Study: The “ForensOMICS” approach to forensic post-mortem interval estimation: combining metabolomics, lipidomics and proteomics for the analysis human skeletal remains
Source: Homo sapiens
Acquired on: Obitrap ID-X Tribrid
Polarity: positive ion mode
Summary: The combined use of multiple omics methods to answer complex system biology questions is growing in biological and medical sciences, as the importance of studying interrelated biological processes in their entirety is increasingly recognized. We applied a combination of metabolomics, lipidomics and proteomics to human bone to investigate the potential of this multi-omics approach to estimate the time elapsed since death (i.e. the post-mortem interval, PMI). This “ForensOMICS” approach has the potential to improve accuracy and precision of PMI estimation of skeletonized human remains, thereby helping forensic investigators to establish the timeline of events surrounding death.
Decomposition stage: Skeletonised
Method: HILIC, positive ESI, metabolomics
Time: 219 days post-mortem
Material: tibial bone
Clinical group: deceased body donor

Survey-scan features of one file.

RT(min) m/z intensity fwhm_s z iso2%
7.51 141.0653 5.4e4 5 - -
7.51 464.6328 4.1e4 4 - -
7.51 696.0092 4.0e4 20 - -
7.51 729.5893 3.9e4 7 - -
7.51 594.9449 3.7e4 24 - -
7.52 215.1383 1.4e5 6 - -
7.52 261.1436 6.6e4 5 - -
7.52 622.4393 3.6e4 15 - -
7.53 306.8911 1.5e5 37 - -
7.53 141.9581 7.3e4 4 - -
7.54 308.8866 5.8e4 26 - -
7.55 140.0813 3.8e4 4 - -
7.55 923.6358 3.7e4 13 - -
7.57 713.3120 1.5e5 5 1 -
7.57 150.0656 1.1e5 4 - -
7.57 198.1230 8.1e4 6 - -
7.57 158.0918 5.1e4 4 - -
7.57 598.0844 4.7e4 6 - -
7.57 253.1650 4.7e4 4 - -
7.57 902.6260 4.4e4 12 - -
7.57 506.3915 4.1e4 18 - -
7.57 658.5117 3.8e4 3 - -
7.57 761.5465 3.8e4 10 - -
7.57 673.9964 3.8e4 25 - -
7.57 709.5140 3.8e4 8 - -
7.57 885.5475 3.7e4 9 - -
7.57 172.1075 3.6e4 4 - -
7.57 585.9447 3.6e4 5 - -
7.60 157.1079 2.1e5 5 - -
7.61 164.1276 1.8e5 5 - -
7.61 180.1489 6.7e4 6 - -
7.61 636.4439 4.1e4 18 - -
7.64 174.0381 8.7e4 4 - -
7.64 616.9575 4.9e4 4 - -
7.64 585.4431 4.7e4 8 - -
7.64 607.9582 3.9e4 6 - -
7.64 798.4991 3.6e4 6 - -
7.65 416.2848 1.8e5 6 - -
7.65 372.2588 1.5e5 29 - -
7.65 115.0862 1.1e5 3 - -
